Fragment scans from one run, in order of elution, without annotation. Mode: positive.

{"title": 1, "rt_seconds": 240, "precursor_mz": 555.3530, "mz": [221.138,523.293,236.080,177.112,199.125,427.795,249.168,337.975,239.140,525.281,222.146,472.021,393.220,188.101,465.129,403.887,428.734,397.261], "relInt": [100,64,50,49,49,47,47,46,45,45,45,42,41,40,40,40,39,38]}

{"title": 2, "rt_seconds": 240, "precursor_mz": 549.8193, "mz": [168.114,463.997,339.137,300.155,364.937,524.270,305.152,350.652,410.074,197.959,466.959,308.957,324.998,415.019,432.771,284.172,356.972,377.949], "relInt": [100,96,95,92,92,92,86,86,85,84,83,82,81,76,75,71,71,71]}

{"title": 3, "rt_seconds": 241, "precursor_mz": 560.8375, "mz": [557.801,558.300,207.030,291.027,312.031,558.800,221.139,557.303,418.942,436.214,168.103,243.168,298.139,433.286,523.172,464.276,280.127,343.055], "relInt": [100,91,44,38,37,37,32,30,27,27,26,26,26,26,25,25,24,24]}

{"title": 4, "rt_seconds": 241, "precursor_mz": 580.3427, "mz": [199.096,177.112,221.137,202.102,309.188,569.309,327.205,551.295,245.140,427.181,277.024,360.074,567.288,557.294,507.268,303.141,394.969,362.882], "relInt": [100,86,84,60,58,54,52,48,46,45,41,41,40,40,39,37,37,37]}

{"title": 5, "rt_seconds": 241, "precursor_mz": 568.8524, "mz": [177.108,283.172,430.279,371.231,309.191,523.287,331.173,353.216,453.245,402.290,239.142,188.919,494.824,400.208,221.133,551.307,265.166,287.948], "relInt": [100,53,52,44,42,39,38,36,35,35,34,31,31,30,29,28,28,28]}

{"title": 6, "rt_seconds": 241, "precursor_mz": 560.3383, "mz": [557.296,441.062,425.263,366.914,395.945,436.230,189.106,342.232,437.232,542.326,479.259,445.067,388.996,429.387,410.181,223.888,507.284,538.973], "relInt": [100,49,46,43,39,37,36,34,34,34,32,32,31,31,29,28,28,28]}

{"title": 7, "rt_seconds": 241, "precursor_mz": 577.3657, "mz": [221.138,177.115,199.125,178.118,481.256,371.228,309.194,283.181,463.249,166.067,265.155,409.340,427.228,293.197,567.303,330.860,309.105,221.180], "relInt": [100,90,65,50,46,46,43,41,31,28,27,27,27,26,25,25,24,23]}

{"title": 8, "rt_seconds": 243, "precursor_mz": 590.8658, "mz": [177.111,219.121,186.105,199.125,557.302,354.225,326.222,482.991,203.127,444.030,373.108,403.018,410.866,479.271,224.154,441.289,345.006,449.231], "relInt": [100,42,39,39,33,29,29,28,27,27,26,25,25,25,25,24,24,24]}

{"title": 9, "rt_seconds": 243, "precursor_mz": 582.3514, "mz": [579.312,579.814,177.114,580.325,395.171,412.907,391.191,199.100,474.298,304.146,426.069,548.933,411.675,288.150,557.795,331.173,543.086,481.917], "relInt": [100,74,58,48,42,41,38,38,37,32,31,31,30,30,29,27,27,26]}

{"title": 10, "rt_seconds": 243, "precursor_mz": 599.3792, "mz": [177.112,221.142,309.190,239.141,479.251,199.097,265.157,353.212,187.110,240.148,505.274,322.120,328.048,443.734,452.477,540.862,437.239,262.979], "relInt": [100,89,43,41,41,39,34,30,27,25,25,24,23,22,22,22,22,21]}

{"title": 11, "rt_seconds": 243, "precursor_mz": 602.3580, "mz": [177.112,309.187,188.104,507.277,435.226,221.138,347.164,570.316,391.193,199.094,443.001,200.109,496.176,166.089,263.133,436.212,384.115,448.865], "relInt": [100,96,76,63,61,54,53,49,48,41,39,39,38,37,36,36,35,35]}

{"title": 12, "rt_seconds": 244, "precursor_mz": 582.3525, "mz": [579.313,506.276,466.419,179.141,390.895,177.111,221.141,579.831,298.196,309.184,550.979,345.103,203.128,359.052,551.275,380.957,404.886,449.261], "relInt": [100,63,60,59,54,53,49,49,49,47,47,46,44,43,43,42,40,38]}

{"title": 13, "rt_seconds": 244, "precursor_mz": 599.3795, "mz": [221.138,481.270,177.111,328.162,309.193,302.989,579.327,364.975,353.216,166.094,188.105,256.937,438.010,192.098,326.211,480.479,428.423,239.162], "relInt": [100,68,66,65,53,48,45,44,42,39,39,38,38,37,37,34,33,32]}

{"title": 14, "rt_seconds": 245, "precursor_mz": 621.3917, "mz": [221.138,188.099,353.217,177.109,219.120,175.100,265.161,315.952,262.931,349.185,415.257,558.003,447.253,573.357,377.152,502.359,490.063,611.320], "relInt": [100,81,81,80,77,71,52,45,45,41,40,40,39,39,38,37,35,34]}

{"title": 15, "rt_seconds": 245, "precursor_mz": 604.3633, "mz": [602.831,601.334,210.117,188.105,503.046,602.330,203.131,261.098,339.220,309.191,391.898,527.305,177.110,262.103,371.225,415.196,317.126,433.146], "relInt": [100,80,65,54,53,50,48,44,43,42,42,42,41,41,41,40,38,38]}

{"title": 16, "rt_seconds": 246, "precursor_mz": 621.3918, "mz": [221.138,309.189,283.173,219.123,415.250,613.342,391.197,349.195,222.151,306.148,529.311,303.135,188.105,263.147,392.190,573.388,287.220,446.095], "relInt": [100,54,46,43,39,35,34,29,28,28,27,26,26,26,25,25,25,24]}

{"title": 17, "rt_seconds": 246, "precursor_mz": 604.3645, "mz": [601.840,601.319,177.108,415.879,602.323,175.122,309.195,283.179,531.110,467.064,489.146,435.359,498.007,525.608,505.110,357.031,298.139,337.231], "relInt": [100,73,63,48,44,39,39,38,37,36,35,35,34,34,34,33,32,31]}

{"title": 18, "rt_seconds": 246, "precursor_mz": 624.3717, "mz": [622.032,221.139,188.104,613.342,177.109,551.302,438.946,508.278,569.315,510.757,283.168,614.337,219.126,481.240,527.593,622.100,408.149,507.306], "relInt": [100,28,19,19,17,16,15,15,14,13,13,12,12,12,11,11,11,11]}

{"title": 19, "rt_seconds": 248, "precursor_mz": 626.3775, "mz": [623.337,177.113,221.140,544.925,623.834,623.044,263.145,507.325,442.209,188.102,551.890,443.856,471.832,179.069,352.907,581.995,219.122,478.101], "relInt": [100,97,87,71,69,61,60,56,55,54,54,52,51,50,48,44,43,41]}

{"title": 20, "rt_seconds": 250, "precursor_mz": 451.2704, "mz": [221.138,330.975,359.674,394.201,339.081,393.216,243.117,269.977,186.982,409.179,316.902,341.010,437.238], "relInt": [100,55,53,50,50,48,47,47,44,43,42,41,40]}

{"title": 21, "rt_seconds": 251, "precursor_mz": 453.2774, "mz": [251.079,449.235,349.195,393.212,345.071,308.248,210.114,418.995,337.162,269.944,306.161,397.090,375.196], "relInt": [100,75,75,75,73,72,69,69,66,65,64,60,59]}

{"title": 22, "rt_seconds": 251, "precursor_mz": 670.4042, "mz": [667.365,444.052,668.364,480.914,333.177,517.617,371.229,593.781,179.127,668.316,397.017,586.255,453.882,221.139,444.230,309.230,318.090,523.191], "relInt": [100,89,84,82,75,64,63,62,62,58,58,53,52,51,49,49,47,44]}

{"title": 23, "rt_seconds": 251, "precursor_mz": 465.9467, "mz": [349.183,221.134,435.245,284.139,277.098,201.161,333.410], "relInt": [100,75,74,73,68,62,58]}

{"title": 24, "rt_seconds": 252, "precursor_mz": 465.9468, "mz": [227.104,305.151,303.158,306.208,449.729,304.148,199.093,260.087,464.264,233.067,314.972], "relInt": [100,99,88,84,84,83,77,77,76,75,74]}

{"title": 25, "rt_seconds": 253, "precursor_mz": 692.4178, "mz": [221.135,689.385,689.882,690.388,210.123,435.066,287.138,479.099,514.707,309.196,608.882,521.267,461.241,182.991,454.177,331.168,570.758,166.086], "relInt": [100,55,53,47,45,37,36,36,33,33,32,32,31,30,30,29,28,28]}

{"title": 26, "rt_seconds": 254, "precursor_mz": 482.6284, "mz": [393.204,437.226,262.125,439.239,328.747,194.104,328.165,279.945,467.926,283.179,356.990,418.146,297.066,415.064,438.238], "relInt": [100,63,59,58,50,50,48,47,47,46,43,43,43,42,42]}

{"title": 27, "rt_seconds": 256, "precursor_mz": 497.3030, "mz": [435.218,395.485,419.236,437.231,481.249,194.016,380.198,306.157,166.084,415.207,236.047], "relInt": [100,56,54,54,54,47,46,45,41,40,39]}

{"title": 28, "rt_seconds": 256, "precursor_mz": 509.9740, "mz": [380.185,177.111,479.243,437.125,508.275,481.260,306.146,339.168,248.112,445.067], "relInt": [100,94,91,90,89,88,77,75,68,68]}

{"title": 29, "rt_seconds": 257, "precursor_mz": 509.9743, "mz": [481.261,281.133,375.194,210.095,391.193,491.259,179.131,275.947,451.510,174.075,419.225,500.610,283.183,327.197,507.302], "relInt": [100,57,55,52,50,49,48,46,46,46,44,43,42,42,42]}

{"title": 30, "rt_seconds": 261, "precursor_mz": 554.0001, "mz": [221.137,525.282,481.265,177.111,391.202,552.322,232.126,188.111,393.212,485.064,454.914,353.232,298.935,372.916], "relInt": [100,86,81,76,69,69,59,53,51,50,49,49,46,44]}

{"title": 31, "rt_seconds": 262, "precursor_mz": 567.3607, "mz": [177.111,439.242,446.244,482.255,251.165,523.275,551.924,309.022,375.691,232.126,427.233,206.775,524.015,349.184,449.234,309.198], "relInt": [100,96,85,74,64,57,56,55,53,52,52,51,50,48,48,48]}

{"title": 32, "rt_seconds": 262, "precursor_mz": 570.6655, "mz": [265.168,481.255,309.193,177.109,526.299,239.103,336.153,188.097,204.067,320.384], "relInt": [100,80,76,72,60,55,54,53,50,50]}

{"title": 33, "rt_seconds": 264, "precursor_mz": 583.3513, "mz": [177.111,199.120,188.103,309.193,439.236,210.114,221.130,571.399,496.988,397.212,226.080,435.214,503.330,446.786,243.129,204.068,551.314,392.186], "relInt": [100,63,47,39,31,30,30,30,29,29,27,27,27,26,25,25,24,24]}

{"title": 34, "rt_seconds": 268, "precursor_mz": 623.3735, "mz": [507.286,463.264,493.246,414.756,327.058,371.235,424.986,373.789,376.989,595.326,338.000,507.898,564.880,279.042,518.342,602.356,600.004,492.755], "relInt": [100,87,83,79,79,78,76,75,75,75,74,74,73,72,71,70,70,68]}

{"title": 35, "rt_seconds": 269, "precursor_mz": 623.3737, "mz": [177.109,504.999,602.855,435.219,333.184,413.940,283.172,349.066,496.421,510.076,525.309,588.911,276.961,611.780,591.367,287.140,437.219,415.118], "relInt": [100,48,48,46,45,41,40,38,36,36,36,35,33,32,31,30,30,29]}

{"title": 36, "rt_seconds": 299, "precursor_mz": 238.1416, "mz": [178.121,238.143,179.124,225.053,227.027,190.070,167.995], "relInt": [100,20,13,5,3,3,2]}

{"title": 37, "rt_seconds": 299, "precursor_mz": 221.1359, "mz": [207.031,209.004,219.110,208.024], "relInt": [100,91,33,29]}

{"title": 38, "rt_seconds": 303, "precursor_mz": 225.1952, "mz": [225.197,195.095,190.998,192.001,197.068,209.011,207.025], "relInt": [100,18,11,11,10,7,5]}

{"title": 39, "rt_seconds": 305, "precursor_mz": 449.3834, "mz": [337.020,225.195,393.084,226.197,338.026,331.130,337.206,181.022,175.011,277.966,321.029,279.051,337.353,227.067,277.148,339.026,340.400,411.144], "relInt": [100,96,32,22,18,7,7,6,6,6,5,5,5,4,4,4,4,4]}

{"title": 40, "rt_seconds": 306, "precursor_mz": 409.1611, "mz": [409.158,309.087,400.702,287.921,289.098,217.101,358.160,292.931,306.073,375.010], "relInt": [100,13,11,10,10,9,8,6,6,4]}

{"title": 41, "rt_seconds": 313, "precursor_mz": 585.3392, "mz": [371.217,202.109,324.218,372.223,325.219,585.334,203.115,273.123,338.939,507.106,563.795,356.086,501.004,268.160,298.196,326.036,489.115,409.170], "relInt": [100,46,39,22,15,10,10,8,7,7,7,7,7,6,6,6,6,6]}

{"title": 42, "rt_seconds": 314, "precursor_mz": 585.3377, "mz": [371.217,216.122,324.215,372.220,202.107,397.221,425.146,585.346,477.676,285.010,217.131,189.043,339.896,326.220,416.112,583.249,359.197,543.624], "relInt": [100,57,41,30,10,9,9,8,7,7,6,6,6,6,6,6,6,6]}

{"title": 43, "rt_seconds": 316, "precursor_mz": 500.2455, "mz": [379.157,181.028,269.172,395.477,271.054,219.179,387.146,245.925,255.055,491.263,363.208,324.879,251.129,398.758,413.062,335.028,468.168,244.040], "relInt": [100,99,97,97,94,91,91,89,86,84,82,80,78,78,77,76,75,73]}

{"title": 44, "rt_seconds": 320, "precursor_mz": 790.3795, "mz": [387.180,267.122,409.161,388.183,286.096,268.125,346.126,281.103,404.205,389.186], "relInt": [100,47,27,23,11,9,6,6,3,2]}

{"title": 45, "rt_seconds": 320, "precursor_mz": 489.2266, "mz": [249.114,250.113,300.063,305.078,173.090,217.082,185.954,192.995,239.050,192.089,304.253,193.077,474.301,349.055,426.120,189.089,369.092,487.298], "relInt": [100,23,16,16,15,14,13,13,13,13,11,10,10,10,9,9,9,8]}

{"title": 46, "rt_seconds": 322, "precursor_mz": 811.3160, "mz": [425.137,409.159,426.140,410.164,427.134,428.153,554.570], "relInt": [100,35,20,11,8,4,2]}

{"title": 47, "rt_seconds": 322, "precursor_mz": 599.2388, "mz": [286.095,346.121,409.159,596.112,547.498,514.185,226.071,514.146,443.145,302.287,376.230,372.100,318.154,287.095,525.284,402.201,540.124,583.108], "relInt": [100,43,39,24,19,19,18,18,16,15,15,14,14,14,12,12,12,12]}

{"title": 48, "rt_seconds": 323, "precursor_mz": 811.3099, "mz": [425.135,426.136,409.162,427.137,410.163,236.989], "relInt": [100,37,28,13,5,2]}

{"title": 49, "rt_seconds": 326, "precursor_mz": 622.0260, "mz": [622.031,409.160,488.992,542.964,400.469,586.809,527.925,472.514,219.179,195.084,418.982,425.124,461.110,471.051,334.004,338.105,340.100,381.190], "relInt": [100,49,23,16,16,16,15,15,13,13,12,11,11,11,11,11,11,11]}

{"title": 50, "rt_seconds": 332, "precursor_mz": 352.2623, "mz": [270.184,214.119,259.116,352.261,284.184,333.168,247.197,271.187,318.093,296.195,350.301,231.078,313.203,269.176], "relInt": [100,16,13,11,10,10,8,7,7,6,6,6,5,4]}

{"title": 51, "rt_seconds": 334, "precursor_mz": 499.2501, "mz": [499.250,497.271,245.112,360.981,268.962,217.091,278.754,301.910,315.110,276.302,371.100,209.087,341.966,264.136,251.029,454.064,257.105,362.973], "relInt": [100,40,15,14,13,12,12,11,11,11,11,10,10,10,10,9,8,8]}

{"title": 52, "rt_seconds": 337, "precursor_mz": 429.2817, "mz": [429.283,387.235,316.168,183.051,355.973,397.144,298.949,295.916,388.224,216.119,357.187,411.108,219.170,222.097,252.176,215.124,338.884,353.244], "relInt": [100,17,13,12,12,11,11,10,8,8,8,8,8,7,7,6,6,5]}

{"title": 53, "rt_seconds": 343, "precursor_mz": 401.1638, "mz": [331.129,175.016,231.076,227.044,275.067,387.197,318.189,207.018,276.166], "relInt": [100,23,14,12,10,7,6,3,2]}

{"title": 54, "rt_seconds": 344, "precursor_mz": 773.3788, "mz": [331.131,387.192,332.131,388.197,409.177,231.082,385.217,191.106,275.070,175.021,266.993,744.058,461.141,410.172,225.043,388.151,249.113,248.953], "relInt": [100,58,27,14,14,9,5,4,4,4,4,4,4,4,4,4,3,3]}

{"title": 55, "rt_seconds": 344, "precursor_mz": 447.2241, "mz": [331.130,275.070,175.015,332.133,333.133,231.079,235.006,307.026,354.252,271.013,309.072,337.204,199.036,250.931,277.141,443.134,408.151,227.048], "relInt": [100,45,43,20,20,19,10,10,9,8,8,8,8,8,7,7,7,6]}

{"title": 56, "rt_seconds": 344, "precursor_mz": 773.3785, "mz": [331.129,387.190,409.175,332.137,384.851,380.987,421.126,300.120,389.200,388.198,488.544,493.014,428.314,487.095,629.351,301.008,429.003,495.097], "relInt": [100,79,19,11,9,7,7,7,6,6,6,6,6,6,6,6,5,5]}

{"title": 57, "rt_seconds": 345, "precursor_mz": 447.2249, "mz": [331.129,175.015,275.074,332.134,283.010,236.029,245.086,296.067,245.867,291.016,339.106,383.979,293.193,369.269,439.101,231.085,348.917,409.184], "relInt": [100,31,15,10,7,7,7,6,6,5,5,5,5,5,5,5,5,5]}

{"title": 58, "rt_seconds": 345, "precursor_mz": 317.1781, "mz": [219.175,202.108,216.125,220.176,204.141,255.207,217.129,250.946,245.154,275.176,260.070,245.224,252.050,204.118,315.292,240.237,279.089,178.077], "relInt": [100,29,24,20,14,11,10,9,9,8,8,8,8,7,7,7,7,6]}

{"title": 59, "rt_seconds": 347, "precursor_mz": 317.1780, "mz": [216.122,219.175,202.105,299.198,242.146,231.051,302.174,252.263,258.997,239.181,258.094,283.152,300.300,245.197,219.227,220.235], "relInt": [100,93,31,21,19,16,16,13,13,13,12,11,9,5,5,5]}

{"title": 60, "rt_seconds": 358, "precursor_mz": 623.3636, "mz": [201.160,306.117,563.292,508.156,540.014,201.076,165.053,457.943,235.018,283.257,477.986,206.044,355.907,535.002,226.226,300.260,311.001,392.967], "relInt": [100,99,99,98,95,93,87,80,78,78,78,77,77,77,76,76,76,74]}

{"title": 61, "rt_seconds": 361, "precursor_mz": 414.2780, "mz": [237.127,315.174,238.130,316.178,209.133,317.187,219.090,412.191,181.099,231.985,184.070,313.118,289.196,192.100,321.227,261.079,275.030,175.116], "relInt": [100,44,19,11,7,7,5,5,4,3,3,3,3,3,2,2,2,2]}

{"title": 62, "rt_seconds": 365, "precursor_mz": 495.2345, "mz": [495.236,238.167,251.107,302.717,317.119,267.048,409.160,368.142,331.256,371.015,332.240,338.062,197.114,303.184,359.145,265.113,266.187,301.161], "relInt": [100,8,8,8,8,8,7,7,6,6,6,6,5,5,5,5,5,4]}

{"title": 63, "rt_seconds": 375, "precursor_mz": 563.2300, "mz": [495.227,409.156,303.109,385.192,410.145,285.100,305.117,386.197,387.193,331.065,267.093,427.155,221.032,403.193,250.135,324.136,226.216,516.790], "relInt": [100,86,86,56,34,32,24,21,19,19,18,18,18,17,17,17,17,17]}

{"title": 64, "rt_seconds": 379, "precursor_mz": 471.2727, "mz": [471.276,331.130,372.162,304.055,209.127,373.124,395.316,224.914,408.239,254.128,321.200,348.169,231.076,469.251,266.945,331.190,175.015,371.170], "relInt": [100,58,18,11,10,10,10,10,10,9,9,8,8,8,8,8,8,8]}

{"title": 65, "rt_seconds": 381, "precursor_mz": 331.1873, "mz": [268.264,315.194,186.920,269.269,213.095,225.036,178.092,249.137,206.054,316.201,264.911,295.189,254.282,313.199,255.216,203.130], "relInt": [100,26,18,17,14,13,12,11,10,10,10,9,8,8,7,5]}

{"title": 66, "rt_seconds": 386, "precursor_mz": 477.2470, "mz": [477.246,397.183,287.226,311.219,311.185,306.121,363.144,398.195,450.915,467.042,279.176,425.122,269.163,298.987,288.072,353.854,344.008,394.304], "relInt": [100,26,8,7,6,6,6,5,5,5,5,5,5,4,4,4,4,4]}

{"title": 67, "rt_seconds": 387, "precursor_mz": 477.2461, "mz": [477.247,397.184,398.184,251.128,353.243,354.052,329.062,209.011,211.112,315.968,240.059,395.087,403.368,473.186,461.336,391.243,266.995,428.210], "relInt": [100,40,10,10,7,7,7,6,6,6,5,5,5,5,5,5,5,5]}

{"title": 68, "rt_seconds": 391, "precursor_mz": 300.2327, "mz": [220.170,300.234,246.182,212.237,282.276,247.187,185.134,287.220,205.144,221.174,195.120,204.136,233.173,282.318,298.320,183.117,240.150,198.139], "relInt": [100,57,35,35,34,20,18,18,16,15,13,12,11,11,11,10,10,10]}

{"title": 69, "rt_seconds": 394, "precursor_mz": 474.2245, "mz": [276.012,307.235,208.132,375.119,225.157,277.015,293.036,359.250,372.292,188.051,371.196,383.136,307.377,397.170,239.058,376.120,304.990,319.080], "relInt": [100,73,72,60,57,27,21,19,15,14,14,14,14,12,12,12,12,12]}

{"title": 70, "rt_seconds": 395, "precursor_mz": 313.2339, "mz": [313.232,295.086,296.089,267.089,231.095,199.069,218.868,252.111,190.056,216.126,178.084,193.103,289.118,174.044,198.098,251.191,294.079], "relInt": [100,86,31,31,22,20,18,16,15,14,14,14,13,11,11,11,10]}

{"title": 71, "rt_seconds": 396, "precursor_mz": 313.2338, "mz": [313.234,268.092,253.074,296.086,295.080,298.078,240.956,267.088,253.209,268.248,296.895,300.074], "relInt": [100,20,19,18,15,10,9,9,8,8,6,5]}

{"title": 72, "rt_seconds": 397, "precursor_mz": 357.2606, "mz": [357.260,260.018,191.131,212.946,232.034,249.019,198.037,241.144,227.878,296.093,260.105,233.032,311.189,295.151,225.061,211.136,270.094,169.010], "relInt": [100,13,12,10,10,10,9,9,7,7,7,6,6,6,6,6,5,5]}

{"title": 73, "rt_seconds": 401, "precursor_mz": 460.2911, "mz": [457.278,458.281,313.160,327.219,378.180,212.142,351.060,335.093,323.099,229.142,321.206,217.036,314.173,357.233,296.937,427.099,231.108,337.176], "relInt": [100,35,9,8,6,6,6,5,5,5,5,5,4,4,4,4,4,4]}

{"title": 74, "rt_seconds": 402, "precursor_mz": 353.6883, "mz": [296.293,337.176,296.172,228.056,312.076,291.072,332.308,221.155,331.173,245.228,320.155,210.186,183.120,321.216,314.103,277.820,253.134,324.151], "relInt": [100,23,21,21,17,15,15,14,14,13,13,13,12,12,12,11,11,11]}

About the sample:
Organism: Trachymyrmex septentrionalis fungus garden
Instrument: maXis
Method: C18 reversed phase, ESI, maXis Q-TOF
Extract: dichloromethane/methanol
Material: fungus garden
Title: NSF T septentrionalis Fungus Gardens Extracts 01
